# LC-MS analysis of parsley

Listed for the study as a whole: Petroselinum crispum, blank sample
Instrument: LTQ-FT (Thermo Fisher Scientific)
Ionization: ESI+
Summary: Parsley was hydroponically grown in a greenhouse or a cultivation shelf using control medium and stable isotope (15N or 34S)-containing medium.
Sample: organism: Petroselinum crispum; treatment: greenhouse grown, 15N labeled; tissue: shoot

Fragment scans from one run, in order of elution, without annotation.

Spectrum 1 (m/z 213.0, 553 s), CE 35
strong (>30%): 166.8 195.1
medium (5-30%): 171.9 177.0 192.6 191.9 155.1 185.0 189.7 201.3 111.0 126.9 87.9
weak (<5%): 139.1 203.8 194.4 135.0 152.7 169.1 183.2 157.0 143.1 181.3 171.1 149.0 84.9 81.1

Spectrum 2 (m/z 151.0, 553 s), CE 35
strong (>30%): 109.9
weak (<5%): 127.9

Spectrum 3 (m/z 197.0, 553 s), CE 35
strong (>30%): 179.1 104.9 151.0
medium (5-30%): 119.1 169.1 176.4 135.1 161.0 185.1 156.0 178.4 122.8 152.8 154.9 137.0 149.3 188.6 127.1 194.4 168.5
weak (<5%): 141.1 180.2 163.6 138.1 153.9 125.0 109.0 94.8

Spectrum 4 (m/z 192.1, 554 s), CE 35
strong (>30%): 174.0 171.2 164.0 151.0 156.1
medium (5-30%): 119.1 149.1 146.0 150.0 162.3 179.8 146.9 136.1 182.5 108.1 156.7 95.0 169.0 160.0 187.6 148.0 183.1 120.9 163.1 135.1 177.1 132.1
weak (<5%): 104.9

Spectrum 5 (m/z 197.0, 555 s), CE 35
strong (>30%): 179.1 105.0 151.0
medium (5-30%): 169.1 138.9 176.6 153.0 135.1 119.0 137.0 156.0 122.9 185.0 189.6 155.2 141.2 175.9 110.8 182.5 167.6 109.0 107.1 127.0 139.9 81.2 121.3 132.7
weak (<5%): 125.2

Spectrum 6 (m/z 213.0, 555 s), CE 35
strong (>30%): 166.8 195.1
medium (5-30%): 171.9 182.8 155.0 177.2 185.0 192.4 194.0 171.0 153.1 111.0
weak (<5%): 190.0 201.1 204.1 109.0 191.6 138.8 154.0 87.8 169.0 196.2 169.9 204.9 149.0 101.0 184.0 135.2

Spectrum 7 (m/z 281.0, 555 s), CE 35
strong (>30%): 240.0 265.0 235.0 263.1
medium (5-30%): 262.4 165.1 239.3 236.9 253.1 128.0 260.2 257.6 236.0 189.3 251.1 222.8 193.1 268.8 168.0 205.3 88.4 163.2 219.0
weak (<5%): 165.9 154.3 139.1 248.8 244.6

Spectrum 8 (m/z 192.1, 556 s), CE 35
strong (>30%): 170.9 174.0 164.0 136.1 156.1 118.9 151.0 179.7
medium (5-30%): 145.8 168.8 147.0 144.3 149.4 150.1 171.7 135.1 176.9 163.1
weak (<5%): 84.1 148.0 107.2 120.9 128.9 146.4 108.0

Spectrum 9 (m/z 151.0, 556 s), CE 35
strong (>30%): 109.9
weak (<5%): 127.8

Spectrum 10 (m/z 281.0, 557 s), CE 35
strong (>30%): 239.8 263.3
medium (5-30%): 235.1 265.1 164.9 253.0 236.7 128.1 248.9 245.2
weak (<5%): 237.4 256.9 262.6 257.8 268.7 271.4 193.1 123.0

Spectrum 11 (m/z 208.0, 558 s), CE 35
strong (>30%): 166.9
medium (5-30%): 161.9 131.0 196.1 186.9 190.1 152.1 184.9 187.6 132.2 145.1
weak (<5%): 189.2 166.0 151.0 138.0 179.8 146.0 147.9 135.3 134.1 164.2 89.9

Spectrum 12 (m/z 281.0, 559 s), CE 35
strong (>30%): 239.9
medium (5-30%): 264.9 263.2 235.1 252.9 165.0 237.1 257.4
weak (<5%): 128.1 181.3 234.1 146.9

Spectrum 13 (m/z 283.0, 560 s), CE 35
strong (>30%): 241.9
medium (5-30%): 259.9
weak (<5%): 265.2 236.9

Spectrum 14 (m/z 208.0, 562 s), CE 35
strong (>30%): 166.9
medium (5-30%): 162.0 131.1 190.1 184.9 187.1 189.1 195.8 164.0 152.0 151.1
weak (<5%): 131.8 134.1 133.0 180.2 113.0 146.0 198.4 145.0

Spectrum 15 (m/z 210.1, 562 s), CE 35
strong (>30%): 169.1 189.3
medium (5-30%): 192.0 193.2 164.1 182.1 187.1 168.0 200.8 198.4 195.2 165.9 180.2 197.7
weak (<5%): 173.9 117.0 175.6 151.0 123.1 96.8 178.1 164.9 194.0 181.0

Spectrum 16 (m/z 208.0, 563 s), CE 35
strong (>30%): 166.9
medium (5-30%): 162.0 187.0 189.9 131.0 184.8 132.1 180.1 164.1 187.7 151.1
weak (<5%): 133.0 196.0 152.0 138.1 135.0 146.0 89.0 177.0 192.1 145.1

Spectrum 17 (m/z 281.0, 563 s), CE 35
strong (>30%): 242.0
medium (5-30%): 259.8
weak (<5%): 237.1 265.2 247.2

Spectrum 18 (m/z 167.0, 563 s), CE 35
strong (>30%): 125.8
weak (<5%): 146.2

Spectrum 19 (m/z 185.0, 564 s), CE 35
strong (>30%): 143.9 141.0
medium (5-30%): 156.8
weak (<5%): 167.0 138.9 161.7

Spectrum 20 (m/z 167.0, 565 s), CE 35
strong (>30%): 125.9
weak (<5%): 143.7

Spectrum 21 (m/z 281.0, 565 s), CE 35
strong (>30%): 241.9
medium (5-30%): 259.9 265.2
weak (<5%): 237.0 247.1 255.1

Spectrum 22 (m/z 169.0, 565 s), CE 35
strong (>30%): 127.9
medium (5-30%): 145.9

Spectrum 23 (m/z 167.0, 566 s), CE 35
strong (>30%): 125.9

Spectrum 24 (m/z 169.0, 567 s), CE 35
strong (>30%): 127.9
medium (5-30%): 145.8

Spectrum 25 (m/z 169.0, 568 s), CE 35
strong (>30%): 127.9
medium (5-30%): 145.9

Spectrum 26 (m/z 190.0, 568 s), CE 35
strong (>30%): 130.0 146.9 129.1 132.8 144.0 149.1 143.1 178.2
medium (5-30%): 172.3 171.2 169.0 148.0 160.0 157.0 161.2 131.1 131.9 98.9 117.1 178.8 100.9 69.0 145.2 122.0 133.8 119.0 89.0 151.2

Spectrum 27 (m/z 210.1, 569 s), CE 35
strong (>30%): 169.0 192.1
medium (5-30%): 189.1 164.0 193.1 198.0 167.9 166.1 187.1 175.6 195.0 182.1
weak (<5%): 180.0 178.1 118.1 198.6 197.3 201.3 181.4 121.3

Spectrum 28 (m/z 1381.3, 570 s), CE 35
strong (>30%): 1342.1 1095.2

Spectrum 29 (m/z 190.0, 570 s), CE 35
strong (>30%): 129.9 129.0 169.2 147.1 177.8 162.0 143.0 171.1
medium (5-30%): 144.0 149.0 172.1 145.9 180.8 147.9 81.1 84.8 133.0 130.8 161.1 160.0 82.9 116.3 145.1 178.4 156.9 91.1 111.1 167.0

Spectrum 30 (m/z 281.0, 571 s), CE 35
strong (>30%): 242.1
medium (5-30%): 237.1 259.6 265.2 236.5
weak (<5%): 241.1 255.1 180.2 239.0 95.1 267.1 198.9 270.9

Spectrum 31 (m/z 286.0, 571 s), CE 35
strong (>30%): 239.9 239.3 245.0
medium (5-30%): 257.9 244.0 268.2 267.2 270.0 241.1 256.8 243.2 242.1
weak (<5%): 262.8 123.1 197.1 227.0 198.8 225.3 171.9 261.8 227.9

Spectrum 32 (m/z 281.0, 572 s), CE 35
strong (>30%): 242.0
medium (5-30%): 259.8 237.1 265.1
weak (<5%): 236.2 254.9 109.0 264.5 223.1 180.2 95.0 247.4 239.0

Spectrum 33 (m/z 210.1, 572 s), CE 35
strong (>30%): 169.0 192.2
medium (5-30%): 187.0 189.0 189.6 198.0 193.2 195.0 168.0 164.0 175.5 166.0 191.5 181.9 140.0
weak (<5%): 137.2 196.4 180.1 200.3 126.8 162.9

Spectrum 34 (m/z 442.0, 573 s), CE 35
strong (>30%): 328.9
medium (5-30%): 395.9 383.0 214.9 346.5
weak (<5%): 400.9 424.1 400.2

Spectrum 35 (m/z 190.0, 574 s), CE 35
strong (>30%): 130.0 169.2 129.2 143.0 147.9 132.8
medium (5-30%): 172.0 144.0 161.0 162.0 171.2 101.0 147.1 156.9 146.4 180.9 131.0 166.8 120.1 81.2 82.0 144.9 102.9 88.6 134.9 70.0 103.8 168.1

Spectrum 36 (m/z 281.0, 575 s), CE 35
strong (>30%): 242.0
medium (5-30%): 237.1 259.9 255.0 265.2 259.1 236.2
weak (<5%): 264.1 267.2 180.1 227.0 95.1 97.0 224.9 247.3 209.1

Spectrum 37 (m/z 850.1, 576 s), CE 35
strong (>30%): 735.9 720.7 654.9 712.9
medium (5-30%): 718.9 467.8 622.5 821.8 735.0 638.8 823.1 466.8 484.9 372.8 803.6 752.1 671.1 604.5

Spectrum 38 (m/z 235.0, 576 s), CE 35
strong (>30%): 189.0 179.1
medium (5-30%): 217.0 207.0 187.9 206.2 190.9 225.2 142.9 121.9 131.0 136.0 214.4
weak (<5%): 99.9 169.0 233.1 219.2 215.9 193.2 223.2 70.8 187.2 198.1 149.1 105.1 174.4 184.1

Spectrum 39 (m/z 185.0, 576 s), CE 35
strong (>30%): 144.0 141.0
medium (5-30%): 157.0
weak (<5%): 161.8 167.1 138.9 164.0

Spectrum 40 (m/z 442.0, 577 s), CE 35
strong (>30%): 328.9 396.0
medium (5-30%): 382.9 215.0 346.7 346.0
weak (<5%): 400.1 401.0 423.9

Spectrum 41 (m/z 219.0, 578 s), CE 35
strong (>30%): 173.0 174.9
medium (5-30%): 191.0 200.9 190.2 203.2 144.8 128.9 171.1
weak (<5%): 163.1 177.1

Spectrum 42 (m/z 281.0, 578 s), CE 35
strong (>30%): 240.8 236.0
medium (5-30%): 222.9 253.3 265.0 263.1 237.6 180.0 198.9 264.0 235.3 240.1 221.1 261.9 261.0 274.1 266.0 224.2 272.3 254.8 238.3 213.0 169.0
weak (<5%): 166.3 268.5 203.1 164.2 184.5

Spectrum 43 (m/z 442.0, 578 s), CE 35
strong (>30%): 328.9 395.9
medium (5-30%): 383.0 214.9
weak (<5%): 400.2 346.5 401.0 423.9 345.9

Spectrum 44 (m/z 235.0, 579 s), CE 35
strong (>30%): 188.9 217.1 179.2
medium (5-30%): 188.0 207.0 216.1 205.0 131.0 191.8 190.9 193.1 122.0 186.9 205.9
weak (<5%): 170.9 175.1 214.5 160.9 129.9 176.8 234.9 95.1 194.0 222.5 166.0 189.5 123.1 116.0

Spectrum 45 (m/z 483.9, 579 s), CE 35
strong (>30%): 369.9 368.9 353.9 370.8 386.7
medium (5-30%): 355.0 387.7 371.8 437.8 388.8 353.2 456.1 410.9 427.9 466.0
weak (<5%): 410.0 372.9 456.9 461.0

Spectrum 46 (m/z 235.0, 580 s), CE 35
strong (>30%): 189.0 206.9 217.0 179.2 188.3
medium (5-30%): 122.0 192.7 223.0 143.0 235.2 191.3 162.8 164.2 187.0 105.0 213.7
weak (<5%): 199.2 225.4 205.2 142.1 233.2 72.0 161.8 155.9 214.5 212.0 220.0 171.1

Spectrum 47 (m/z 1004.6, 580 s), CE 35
strong (>30%): 891.1 1004.4 829.3 958.7 686.7 861.0 874.7 888.9

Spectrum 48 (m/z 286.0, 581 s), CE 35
strong (>30%): 240.0 239.2
medium (5-30%): 257.8 244.0 245.0 268.2 267.2 240.9 226.9 270.1 243.0
weak (<5%): 242.0 225.2 263.0 256.7 123.0 171.8 170.9 271.1 215.1 199.0 189.7

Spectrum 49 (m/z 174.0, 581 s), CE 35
strong (>30%): 153.0 144.1 154.0 161.5
medium (5-30%): 127.9 162.2 131.7 129.1 132.9 156.0 163.0 126.9 149.9 165.1 116.7 146.1 84.2
weak (<5%): 87.9 117.4 113.7 113.1 164.3 155.0 124.9 85.7 90.1 136.2 58.1

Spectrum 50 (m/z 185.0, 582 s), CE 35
strong (>30%): 143.9 141.0
medium (5-30%): 156.9
weak (<5%): 173.2 167.0 139.0 163.9 161.8

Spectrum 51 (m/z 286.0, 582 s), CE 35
strong (>30%): 239.9
medium (5-30%): 239.2 258.0 245.1 244.3 268.2 243.4 257.0
weak (<5%): 267.2 227.0 242.1 265.4 241.0 271.1 270.1 171.9 262.8 213.3
